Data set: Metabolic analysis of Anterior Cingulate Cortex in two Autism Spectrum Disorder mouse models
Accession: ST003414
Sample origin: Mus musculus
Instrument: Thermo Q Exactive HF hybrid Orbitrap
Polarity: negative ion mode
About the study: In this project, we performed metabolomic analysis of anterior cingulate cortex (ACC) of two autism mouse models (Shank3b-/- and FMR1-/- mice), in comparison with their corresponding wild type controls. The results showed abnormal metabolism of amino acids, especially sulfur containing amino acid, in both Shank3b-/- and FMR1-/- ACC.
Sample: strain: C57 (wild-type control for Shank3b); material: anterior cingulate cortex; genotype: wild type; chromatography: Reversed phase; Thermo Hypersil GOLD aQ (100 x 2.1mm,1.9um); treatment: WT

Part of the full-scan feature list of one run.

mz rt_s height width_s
993.5083 738 3.2e5 6
1055.6636 738 3.1e5 6
1202.0499 738 2.8e5 5
1048.1094 738 2.8e5 5
935.2053 738 2.8e5 5
1118.1175 738 2.7e5 4
133.9242 738 2.7e5 10
1118.3179 738 2.6e5 6
803.9809 738 2.6e5 7
1198.4136 738 2.5e5 4
1206.6166 738 2.4e5 7
934.5913 738 2.4e5 5
883.0409 738 2.4e5 3
937.1461 738 2.3e5 4
1294.7462 738 2.3e5 5
1122.4489 738 2.2e5 4
1050.6670 738 2.2e5 3
1206.4014 738 2.2e5 7
1290.4444 738 2.0e5 4
1118.6491 738 2.0e5 4
803.9335 738 1.8e5 4
1125.5070 738 1.8e5 3
989.0979 738 1.8e5 6
1210.3262 738 1.7e5 5
1403.0647 738 1.7e5 4
992.2724 738 1.7e5 4
996.7965 738 1.7e5 4
1118.1860 738 1.6e5 4
279.1280 738 1.5e5 2
989.2161 738 1.5e5 7
1295.1288 738 1.4e5 4
934.8710 739 6.7e5 7
989.9219 739 6.6e5 5
935.0388 739 6.6e5 4
1051.9182 739 5.9e5 4
885.7727 739 5.9e5 5
989.8631 739 5.5e5 4
885.8781 739 5.4e5 2
885.5090 739 4.9e5 6
1048.4246 739 4.8e5 5
986.3972 739 4.5e5 5
888.5052 739 4.4e5 4
1122.3150 739 4.0e5 4
1055.3510 739 3.9e5 7
1202.3365 739 3.9e5 4
885.9313 739 3.8e5 6
986.8685 739 3.7e5 5
990.2171 739 3.6e5 5
1118.3862 739 3.4e5 4
1126.0410 739 3.4e5 4
838.6391 739 3.4e5 5
990.4490 739 3.3e5 6
990.3366 739 3.3e5 4
764.7559 739 3.3e5 3
937.8137 739 3.3e5 5
1206.3289 739 3.1e5 7
1125.9073 739 3.1e5 7
801.3179 739 3.1e5 6
931.5426 739 3.0e5 5
937.8667 739 3.0e5 7
932.0977 739 2.8e5 4
884.6682 739 2.8e5 5
933.7617 739 2.7e5 3
376.2171 739 2.6e5 3
1125.9757 739 2.6e5 8
1206.1863 739 2.6e5 7
936.9788 739 2.5e5 3
988.9216 739 2.5e5 6
996.5627 739 2.3e5 4
1118.5838 739 2.3e5 3
996.4435 739 2.3e5 4
1126.1080 739 2.3e5 7
798.6059 739 2.2e5 4
1299.1222 739 2.0e5 4
1294.8988 739 2.0e5 4
1290.5223 739 1.9e5 4
1202.6208 739 1.9e5 7
843.8780 739 1.8e5 6
1129.4341 739 1.7e5 7
993.0353 739 1.7e5 5
1210.5374 739 1.6e5 3
941.3633 739 1.6e5 8
1129.7021 739 1.6e5 5
989.0409 739 1.4e5 6
992.3914 739 1.4e5 4
1121.9800 739 5.7e5 5
888.8208 739 4.6e5 3
841.4829 739 4.2e5 5
1048.4858 739 4.0e5 5
1052.1074 739 4.0e5 4
937.9228 739 3.8e5 5
115.9433 739 3.7e5 15
1048.1720 739 3.6e5 5
1125.7731 739 3.5e5 4
989.6878 739 3.4e5 7
1055.7260 739 2.9e5 4
1201.9762 739 2.7e5 4
1050.7313 739 2.5e5 4
803.8372 739 2.4e5 4
115.9166 739 2.3e5 8
232.9758 739 2.2e5 7
844.0311 739 2.0e5 5
941.0838 739 1.9e5 3
798.3689 739 1.9e5 6
188.0403 739 1.8e5 174
201.9580 739 1.6e5 10
130.9295 739 1.1e5 11
885.4562 740 5.4e5 6
888.6634 740 5.4e5 4
213.1502 740 5.0e5 6
838.3366 740 4.8e5 6
888.6102 740 4.6e5 5
1051.7303 740 4.2e5 5
882.6182 740 3.9e5 5
993.2123 740 3.2e5 8
421.1188 740 3.2e5 8
1122.3799 740 3.0e5 4
844.1789 740 3.0e5 5
993.4496 740 3.0e5 5
1198.1275 740 2.8e5 6
1206.1138 740 2.4e5 7
1058.9096 740 2.4e5 6
1294.9790 740 2.3e5 5
1299.0467 740 2.1e5 3
247.0593 740 2.0e5 13
938.4213 740 2.0e5 4
1121.7755 740 1.9e5 4
310.0250 740 1.9e5 10
311.0217 740 1.6e5 10
933.9839 740 1.5e5 4
1200.9772 740 1.2e5 4
1125.7065 740 3.4e5 5
888.9266 740 2.8e5 6
938.3660 740 2.4e5 6
844.0788 740 2.0e5 2
1299.2778 740 1.9e5 6
1346.6433 740 1.8e5 4
941.2529 740 1.7e5 6
897.5960 740 1.3e5 3
1206.7590 740 1.2e5 3
1050.6054 740 1.2e5 4
231.0511 741 8.3e5 14
1346.8964 741 2.2e5 3
115.9259 741 1.9e5 9
208.9221 741 1.9e5 15
312.2553 741 1.8e5 4
175.9517 741 1.7e5 16
274.0617 741 1.6e5 81
415.2648 741 1.5e5 8
245.0665 741 1.2e5 5
276.0544 741 8.0e5 154
1126.1749 741 2.4e5 3
246.0630 741 2.4e5 13
897.7615 741 1.9e5 3
169.1239 741 1.5e5 5
203.0352 741 1.5e5 43
290.0702 741 1.2e5 67
278.9254 741 1.1e5 10
277.0508 742 5.8e5 151
275.0581 742 5.0e5 148
235.0394 742 3.1e5 130
177.0167 742 2.4e5 232
257.9742 742 1.5e5 85
307.1593 742 1.4e5 4
165.0359 742 1.1e5 116
988.8623 742 2.4e5 3
258.9705 742 2.1e5 102
245.9548 742 1.9e5 82
116.9059 742 1.9e5 17
287.2234 743 3.1e5 5
329.2343 743 2.1e5 20
118.9332 743 1.1e5 105
241.1815 744 2.3e5 5
162.9346 744 1.8e5 58
277.1815 744 2.1e5 3
116.9513 745 1.7e5 13
285.2078 745 7.5e5 6
327.1645 745 3.3e5 11
228.9465 745 2.7e5 105
219.1396 745 2.4e5 4
198.8649 745 2.2e5 107
514.2856 745 1.3e5 3
993.3880 745 1.1e5 1
230.9393 746 1.2e6 109
229.9430 746 8.9e5 104
223.0829 746 1.0e5 52
473.2198 746 3.3e5 4
231.9394 746 2.3e5 80
243.1971 748 3.2e5 5
115.9173 748 1.2e5 4
215.1658 748 5.0e5 3
464.3030 748 1.6e5 4
323.1544 749 1.5e5 3
339.1644 750 5.6e5 11
211.1345 750 1.9e5 5
358.2972 750 7.3e5 7
162.9313 751 2.5e5 129
227.1660 751 1.7e5 4
297.2078 751 1.6e5 7
323.2236 751 8.3e5 4
391.2865 752 1.6e5 4
351.2186 752 5.5e5 7
331.2499 752 2.2e5 5
285.1268 752 2.2e5 4
1474.0024 752 2.0e5 5
1473.2518 754 2.9e5 5
241.1816 754 2.9e5 4
1473.0019 754 1.9e5 4
415.2648 754 3.0e5 6
277.1451 755 5.3e5 4
315.1974 755 2.4e5 5
371.2642 755 1.5e5 8
373.0457 755 1.3e5 4
333.2082 755 2.4e5 5
785.1750 755 1.5e5 4
255.1973 755 3.3e5 4
351.1856 755 1.1e5 4
285.2079 756 3.5e5 19
267.1972 756 2.7e5 5
116.9529 756 1.1e5 2
309.2080 757 2.7e5 9
268.1925 757 3.8e5 16
116.9513 757 1.6e5 4
263.1328 759 2.8e5 4
311.2237 759 7.0e5 19
390.2408 759 2.6e5 4
260.8612 760 3.3e5 104
202.8579 760 1.3e5 113
243.1972 760 1.1e5 4
287.2235 760 2.4e5 9
312.2554 760 1.4e5 5
349.2029 761 4.0e5 4
297.1174 761 3.5e5 4
277.1815 761 2.1e5 4
140.9310 761 1.8e5 112
279.1244 761 1.4e5 5
459.2056 761 5.2e5 4
118.3054 761 3.3e5 5
539.1201 761 1.9e5 4
513.1235 761 1.4e5 4
118.3081 761 1.4e5 5
613.0493 761 1.1e5 4
627.1346 761 1.0e5 4
115.8986 761 2.9e5 15
116.9057 761 1.7e5 11
269.1765 761 1.7e5 20
115.9163 761 1.5e5 9
583.1272 761 1.2e5 6
231.8701 761 1.1e5 110
203.9465 762 8.8e5 118
115.9428 762 2.9e5 9
205.9429 762 2.4e5 118
197.0229 762 2.3e5 120
331.2498 762 1.3e5 4
143.0719 762 1.3e5 58
162.9401 762 1.1e5 115
144.9239 762 1.1e5 112
130.0177 762 5.1e5 226
183.1395 762 4.8e5 6
229.1815 762 1.9e5 4
202.9496 762 1.6e5 115
261.8615 762 1.0e5 92
335.2237 764 8.1e5 8
370.2607 764 6.3e5 8
116.9323 764 1.6e5 4
344.8806 764 1.5e5 82
327.2186 764 1.1e5 9
343.8841 764 1.1e5 83
258.8654 764 1.1e5 43
375.0221 765 1.7e5 3
310.2398 765 1.4e5 9
259.8650 765 1.2e5 95
415.2648 765 2.8e5 6
278.0500 765 2.0e5 116
115.9163 765 1.4e5 6
407.2816 766 2.3e5 4
176.0204 766 2.3e5 225
281.1436 766 1.3e5 3
368.2451 766 1.0e5 5
325.2394 766 1.2e5 4
115.8992 766 2.6e5 6
116.9069 766 1.5e5 6
241.1816 767 4.4e5 4
333.2082 767 1.8e5 4
314.9398 767 8.9e5 4
318.9337 767 2.6e5 4
243.1972 767 1.7e5 3
303.0569 767 1.4e5 110
341.1801 768 4.0e5 13
332.9316 768 1.4e5 4
315.2549 768 1.4e5 4
330.9348 768 1.4e5 4
354.8916 768 1.1e5 3
350.8977 769 9.9e5 4
306.9080 769 2.1e5 4
301.2393 769 1.3e5 4
348.9007 769 7.5e5 4
329.2343 769 1.9e5 8
304.9109 769 1.6e5 4
249.1867 769 1.4e5 5
261.1865 769 3.8e5 4
323.2050 769 1.2e5 3
1026.3189 769 1.0e5 4
215.1658 770 5.1e5 4
115.9234 770 3.3e5 2
116.9312 770 2.0e5 2
439.3192 770 1.7e5 4
879.8441 770 1.3e5 5
879.5585 770 1.3e5 4
374.2924 770 1.3e5 6
769.7380 770 1.0e5 5
115.9164 770 1.3e5 12
1231.9833 771 1.2e5 3
267.1972 771 3.3e5 4
879.7016 771 2.1e5 4
115.9450 771 1.8e5 3
353.1802 772 5.4e5 13
160.9320 772 1.3e5 3
227.1660 773 3.7e5 4
359.2237 774 3.6e5 5
115.8996 774 2.2e5 2
1043.4165 774 1.7e5 2
357.2461 774 1.6e5 4
375.2187 774 1.6e5 5
239.1660 774 1.1e5 5
473.2201 774 5.3e5 5
115.9447 774 2.3e5 4
116.9528 774 1.4e5 4
116.9073 774 1.1e5 3
311.2238 775 8.9e5 8
183.1395 775 1.6e5 4
318.0690 775 1.0e5 96
244.0281 776 1.2e5 97
333.0393 776 1.1e5 81
260.0459 776 7.4e5 194
372.2765 776 3.1e5 30
222.0231 776 2.6e5 119
321.0582 776 2.1e5 112
439.3193 776 1.4e5 4
327.1645 776 1.3e5 3
129.0215 776 1.2e5 119
244.1383 777 2.5e5 4
115.9232 777 2.8e5 3
308.2240 777 1.2e5 15
243.1972 778 2.6e5 3
116.9310 778 1.7e5 1
299.0273 778 1.2e5 4
291.1610 778 1.1e5 4
115.8985 778 2.6e5 3
283.1923 779 1.2e6 18
285.2079 779 6.0e5 4
323.2236 780 1.5e5 3
115.9164 780 1.3e5 10
301.2392 780 1.2e5 3
229.1815 780 5.6e5 3
287.0389 780 2.4e5 125
315.1975 780 2.1e5 4
351.0496 780 1.0e5 58
281.2129 781 2.4e5 7
307.1593 781 1.4e5 3
320.0615 781 3.1e5 119
307.0425 781 1.1e6 117
241.1816 781 7.1e5 4
287.2236 781 5.4e5 5
115.9433 781 2.7e5 5
144.0334 781 2.3e5 194
281.1435 781 2.1e5 3
116.9514 781 1.6e5 5
428.8750 782 1.1e5 4
115.8997 782 2.2e5 4
116.9072 782 1.3e5 3
231.1397 782 1.1e5 4
259.0496 783 1.6e5 116
115.9234 783 2.7e5 1
332.0426 783 1.8e5 111
335.1914 783 1.2e5 4
313.1820 783 3.8e5 4
255.1973 783 2.5e5 4
265.0308 784 5.0e5 112
176.0596 784 3.8e5 128
118.9273 784 3.1e5 102
288.0353 784 3.0e5 118
115.9162 784 1.5e5 19
116.9529 784 1.2e5 3
219.1760 785 1.5e5 6
264.0344 785 7.3e5 116
355.1958 785 3.7e5 14
295.2287 785 3.3e5 3
177.0560 786 5.3e5 114
238.0379 787 1.6e5 116
249.1503 787 1.2e5 4
337.2394 787 1.1e5 10
415.2616 787 1.0e5 3
195.1395 787 1.0e5 4
311.1332 787 2.9e5 3
215.1659 787 1.2e5 10
374.2922 787 3.8e5 4
115.9443 787 2.8e5 5
331.0460 787 1.6e5 94
336.2268 788 1.4e5 4
